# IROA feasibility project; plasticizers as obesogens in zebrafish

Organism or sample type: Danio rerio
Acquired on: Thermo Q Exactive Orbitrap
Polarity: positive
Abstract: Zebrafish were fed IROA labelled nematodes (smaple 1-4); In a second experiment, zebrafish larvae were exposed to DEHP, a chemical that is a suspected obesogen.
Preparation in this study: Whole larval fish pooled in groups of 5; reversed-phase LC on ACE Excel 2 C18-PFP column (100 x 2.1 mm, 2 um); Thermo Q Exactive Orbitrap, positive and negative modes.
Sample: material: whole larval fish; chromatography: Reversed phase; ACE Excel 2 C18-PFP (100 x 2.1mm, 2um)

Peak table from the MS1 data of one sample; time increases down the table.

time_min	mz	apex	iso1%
0.64	372.882	6.7e4	-
0.64	440.871	6.7e4	-
0.64	118.972	5.6e4	-
0.64	838.834	4.7e4	-
0.64	275.037	4.5e4	-
0.64	160.968	4.4e4	-
0.64	121.037	4.1e4	-
0.64	210.977	3.8e4	-
0.65	446.885	3.0e5	8
0.65	190.911	2.3e5	-
0.65	124.922	1.4e5	-
0.65	394.873	1.2e5	-
0.65	326.886	1.2e5	-
0.65	236.907	1.1e5	-
0.65	582.862	1.0e5	-
0.65	462.861	9.5e4	-
0.65	108.949	8.8e4	-
0.65	260.897	8.5e4	-
0.65	274.873	7.2e4	-
0.65	650.849	7.0e4	-
0.65	232.896	6.1e4	-
0.65	172.922	5.3e4	-
0.65	105.042	5.1e4	-
0.65	193.973	4.8e4	-
0.65	530.847	4.6e4	-
0.65	193.131	4.6e4	-
0.65	96.922	4.2e4	-
0.65	150.940	3.9e4	-
0.65	79.990	3.8e4	-
0.65	268.027	7.6e4	-
0.65	336.013	5.7e4	-
0.66	200.041	3.1e5	6
0.66	164.920	1.7e5	-
0.66	216.014	1.1e5	-
0.66	168.077	8.0e4	-
0.66	180.894	7.3e4	-
0.66	131.081	5.9e4	-
0.66	142.938	2.6e5	-
0.66	120.003	1.1e5	-
0.66	194.032	7.8e4	-
0.66	240.029	4.2e4	-
0.67	150.014	2.4e5	-
0.67	277.077	1.3e5	-
0.67	219.082	1.2e5	-
0.67	164.930	9.5e4	-
0.67	224.057	9.5e4	-
0.67	164.008	6.4e4	-
0.67	115.579	6.2e4	-
0.67	124.584	6.1e4	-
0.67	231.072	5.3e4	-
0.67	180.903	4.8e4	-
0.67	165.987	4.3e4	-
0.67	142.948	2.8e5	-
0.67	274.931	1.3e5	-
0.67	235.057	9.9e4	-
0.67	239.069	7.9e4	-
0.67	158.922	6.7e4	-
0.68	395.190	9.6e4	-
0.68	196.954	9.4e4	-
0.68	287.032	9.3e4	-
0.68	283.018	7.3e4	-
0.68	138.582	7.0e4	-
0.68	200.013	6.0e4	-
0.68	147.989	5.4e4	-
0.68	153.555	5.0e4	-
0.68	205.578	4.9e4	-
0.68	122.036	4.2e4	-
0.68	128.032	3.0e5	-
0.68	163.063	2.9e5	12
0.68	171.025	2.4e5	-
0.68	206.081	2.1e5	14
0.68	145.487	2.1e5	-
0.68	129.576	1.8e5	-
0.68	133.544	1.6e5	-
0.68	182.533	1.6e5	-
0.68	113.053	1.3e5	-
0.68	136.482	1.2e5	-
0.68	157.073	1.1e5	-
0.68	269.975	1.0e5	-
0.68	151.052	1.0e5	-
0.68	186.102	8.7e4	-
0.68	143.051	8.4e4	-
0.68	85.059	8.1e4	-
0.68	172.952	8.1e4	-
0.68	162.043	7.3e4	-
0.68	104.075	6.9e4	-
0.68	145.097	5.4e4	-
0.68	211.940	5.3e4	-
0.68	175.471	5.3e4	-
0.68	180.030	5.0e4	-
0.68	213.097	4.8e4	-
0.68	286.025	4.8e4	-
0.68	156.995	4.5e4	-
0.68	236.938	4.3e4	-
0.68	205.454	4.0e4	-
0.68	223.074	4.0e4	-
0.68	86.065	2.4e5	-
0.68	155.043	2.1e5	-
0.68	136.931	1.9e5	-
0.68	203.129	1.6e5	-
0.68	151.087	1.3e5	-
0.68	193.929	1.3e5	-
0.68	70.065	1.2e5	-
0.68	131.064	1.2e5	-
0.68	150.535	9.8e4	-
0.68	323.032	8.4e4	-
0.68	236.927	8.2e4	-
0.68	243.026	6.9e4	-
0.68	217.959	6.4e4	-
0.68	112.006	5.8e4	-
0.68	284.078	5.4e4	-
0.68	262.140	5.0e4	-
0.68	275.934	5.0e4	-
0.68	107.493	4.5e4	-
0.68	89.054	4.3e4	-
0.68	162.019	4.3e4	-
0.68	334.898	4.3e4	-
0.68	421.009	4.2e4	-
0.68	234.956	3.9e4	-
0.69	154.941	2.5e5	-
0.69	271.059	1.9e5	-
0.69	257.124	1.3e5	-
0.69	128.006	9.4e4	-
0.69	121.012	8.2e4	-
0.69	84.064	7.1e4	-
0.69	87.055	7.0e4	-
0.69	218.984	6.8e4	-
0.69	109.029	6.7e4	-
0.69	158.092	6.5e4	-
0.69	200.947	6.4e4	-
0.69	252.918	6.1e4	-
0.69	134.561	5.2e4	-
0.69	198.001	4.0e4	-
0.69	258.924	3.9e4	-
0.69	197.988	2.5e5	-
0.69	148.004	1.8e5	-
0.69	196.962	1.7e5	-
0.69	116.011	1.6e5	-
0.69	294.905	1.6e5	-
0.69	227.113	1.5e5	-
0.69	284.135	1.2e5	12
0.69	329.942	1.0e5	-
0.69	170.011	9.7e4	-
0.69	223.963	8.6e4	-
0.69	100.988	6.8e4	-
0.69	241.974	4.6e4	-
0.69	213.978	4.4e4	-
0.69	176.980	4.2e4	-
0.70	119.082	1.7e5	-
0.70	74.023	1.0e5	-
0.70	113.107	1.0e5	-
0.70	176.962	1.0e5	-
0.70	173.021	8.0e4	-
0.70	190.002	7.8e4	-
0.70	140.010	5.3e4	-
0.70	216.062	1.7e5	-
0.70	220.093	8.2e4	-
0.70	145.061	6.3e4	-
0.70	229.906	5.4e4	-
0.71	148.073	1.5e5	-
0.71	131.930	1.4e5	-
0.71	261.037	1.2e5	-
0.71	149.940	8.5e4	-
0.71	206.125	6.2e4	-
0.71	232.139	6.1e4	-
0.71	170.092	5.8e4	-
0.71	172.957	2.8e5	-
0.71	231.028	7.4e4	-
0.71	241.022	3.8e4	-
0.72	74.060	2.9e5	-
0.72	269.018	2.6e5	-
0.72	142.047	1.5e5	-
0.72	101.071	1.2e5	-
0.72	186.999	8.5e4	-
0.72	316.994	4.3e4	-
0.72	226.128	3.8e4	-
0.72	265.023	1.9e5	-
0.72	190.082	7.0e4	-
0.72	168.006	5.3e4	-
0.72	219.026	5.0e4	-
0.72	204.017	4.8e4	-
0.72	93.065	4.7e4	-
0.72	240.019	4.4e4	-
0.72	183.086	4.0e4	-
0.72	145.049	2.4e5	10
0.72	127.039	2.1e5	7
0.72	128.023	1.2e5	-
0.72	177.087	6.3e4	-
0.73	180.087	3.0e5	7
0.73	130.526	2.6e5	-
0.73	132.066	1.9e5	-
0.73	151.039	1.8e5	15
0.73	148.536	1.2e5	-
0.73	140.033	9.2e4	-
0.73	119.018	6.3e4	-
0.73	166.600	6.2e4	-
0.73	285.119	5.4e4	-
0.73	280.995	3.9e4	-
0.73	152.037	4.0e4	-
0.74	84.044	2.0e5	-
